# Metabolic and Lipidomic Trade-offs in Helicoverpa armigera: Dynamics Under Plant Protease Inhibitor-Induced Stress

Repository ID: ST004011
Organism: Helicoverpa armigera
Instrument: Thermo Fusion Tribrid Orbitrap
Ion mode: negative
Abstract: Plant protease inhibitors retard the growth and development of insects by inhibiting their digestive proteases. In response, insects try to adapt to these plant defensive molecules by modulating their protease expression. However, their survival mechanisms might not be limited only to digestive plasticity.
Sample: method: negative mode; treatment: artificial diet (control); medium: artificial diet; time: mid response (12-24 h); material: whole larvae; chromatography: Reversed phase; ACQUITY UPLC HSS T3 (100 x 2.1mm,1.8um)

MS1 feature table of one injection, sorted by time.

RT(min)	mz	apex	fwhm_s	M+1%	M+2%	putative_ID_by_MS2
10.93	714.5120	3.4e7	14	43	11
10.93	715.4737	1.1e5	14	-	-
10.96	747.5656	6.2e6	14	44	12
10.96	585.3306	3.0e6	12	39	10
10.96	631.3362	1.2e6	12	47	12
10.96	786.5314	5.6e5	18	48	-	PS 36:2, C42H78NO10P [M-H]-
10.96	740.4845	2.5e5	7	54	12
10.99	740.5289	4.0e7	16	45	12
10.99	808.5125	1.7e6	9	47	13
11.02	776.5474	8.5e5	12	44	12
11.02	740.5128	8.2e5	9	-	-
11.02	786.5759	3.5e5	14	43	13
11.02	740.4932	3.0e5	11	45	10
11.02	815.5558	2.6e5	11	49	13
11.02	556.4968	1.8e5	11	39	-
11.02	661.5328	1.7e5	11	42	11
11.02	777.5791	1.5e5	12	45	13
11.02	876.5011	1.3e5	12	60	18
11.05	789.5801	9.1e5	14	46	11
11.05	738.5176	5.8e5	12	-	-	PE 36:4, C41H74NO8P [M-H]-
11.05	759.5682	2.4e5	14	40	8	SM 35:2;O2, C40H79N2O6P [M+HCOO]-
11.05	764.5266	2.1e5	12	47	-	PE 38:5, C43H76NO8P [M-H]-
11.05	557.4596	1.5e5	14	38	8	C36H61O4-
11.05	741.4878	1.3e5	11	22	-
11.07	802.5663	2.8e7	20	46	13
11.07	870.5501	1.1e6	27	49	14
11.07	792.5363	1.8e5	23	46	-
11.07	803.5192	1.0e5	20	32	-
11.13	673.5317	2.0e5	21	39	8
11.16	580.4965	1.0e6	16	39	6
11.16	863.5676	3.1e5	21	44	15	PI 36:1, C45H85O13P [M-H]-
11.16	598.5075	3.1e5	14	41	7	C35H68NO6-
11.16	568.4967	2.6e5	16	38	8	C34H66NO5-
11.16	766.5418	2.4e5	20	52	18
11.16	610.5076	1.0e5	18	39	7	C36H68NO6-
11.19	828.5813	3.6e7	23	48	13
11.19	829.5324	1.3e5	21	46	-
11.22	685.5315	4.0e5	18	39	10
11.25	827.5720	3.8e5	25	-	-
11.25	703.5421	1.9e5	18	44	9
11.25	825.5812	1.4e5	16	-	-
11.28	728.5262	1.4e6	16	44	10	PE 35:2, C40H76NO8P [M-H]-
11.28	828.5616	8.7e5	21	-	-
11.28	749.5841	1.9e5	16	49	12	SM 34:0;O2, C39H81N2O6P [M+HCOO]-
11.31	818.5522	2.8e5	23	56	26
11.31	698.5156	2.4e5	14	36	-	C39H74NO7P [M-H]-
11.34	896.5659	2.0e6	23	52	15
11.34	788.5926	1.5e5	16	-	-
11.37	964.5538	2.0e5	16	53	18
11.37	938.5377	1.2e5	30	50	16
11.40	854.5934	5.9e5	16	52	14	PC 38:4, C46H84NO8P [M+HCOO]-
11.40	748.5302	2.4e5	13	48	-
11.40	581.5171	1.1e5	18	-	-
11.43	790.5637	3.3e5	14	47	10
11.43	600.5230	1.8e5	11	36	7	C35H70NO6-
11.43	754.5406	1.5e5	20	-	-	PE 37:3, C42H78NO8P [M-H]-
11.46	716.5267	8.8e6	13	43	10	PE 34:1, C39H76NO8P [M-H]-
11.46	784.5137	6.9e5	13	42	-
11.46	761.5836	6.3e5	20	45	10
11.46	788.5475	1.1e5	25	45	-
11.49	791.5947	9.6e5	16	47	-
11.49	612.5228	2.1e5	12	40	-	C36H70NO6-
11.49	783.5600	1.1e5	13	58	19
11.52	582.5125	5.5e6	12	38	8	C35H68NO5-
11.52	724.5314	3.5e6	14	47	-	C41H75NO7P-
11.52	687.5473	2.5e6	13	43	10
11.52	624.5231	1.1e6	16	41	7	C37H70NO6-
11.52	750.5445	6.6e5	14	47	-	C43H77NO7P-
11.52	772.5980	3.4e5	13	-	-	C43H82NO10-
11.52	572.4835	2.5e5	12	37	29
11.52	792.5183	2.4e5	14	47	-
11.52	1183.7232	2.1e5	30	68	-
11.52	594.5123	1.6e5	14	43	9
11.52	755.5317	1.1e5	13	44	17
11.55	773.5841	5.2e6	18	47	-
11.55	841.5704	3.6e5	20	46	-	C43H83N2NaO10P-
11.55	803.5919	2.8e5	18	48	15
11.55	776.5921	1.2e5	13	16	-
11.61	742.5446	3.5e7	16	44	11
11.61	810.5289	2.2e6	16	49	12
11.61	768.5576	1.5e6	16	49	12	PE 38:3, C43H80NO8P [M-H]-
11.61	741.5470	2.1e5	11	-	-
11.61	743.5025	1.0e5	14	47	-
11.64	816.5783	1.8e6	18	48	13	PC 35:2, C43H82NO8P [M+HCOO]-
11.64	814.6074	3.7e5	13	50	14
11.64	742.5148	3.5e5	14	38	14
11.64	742.5061	2.3e5	16	45	21
11.64	559.4751	1.5e5	18	52	8	C36H63O4-
11.64	729.5584	1.2e5	20	30	-
11.67	712.5315	1.1e5	14	52	-	C40H76NO7P [M-H]-
11.70	878.5168	2.5e5	16	51	14
11.70	794.5347	1.8e5	13	43	-
11.70	884.5661	1.3e5	16	48	12	C45H84NNaO12P-
11.73	584.5280	6.7e5	11	38	7
11.76	581.5279	2.6e5	13	30	7
11.76	793.6111	2.0e5	13	44	11
11.76	689.5638	1.5e5	13	47	11
11.76	842.5935	1.3e5	18	54	-
11.79	872.5654	1.2e6	13	50	13
11.79	778.5608	5.0e5	13	41	12
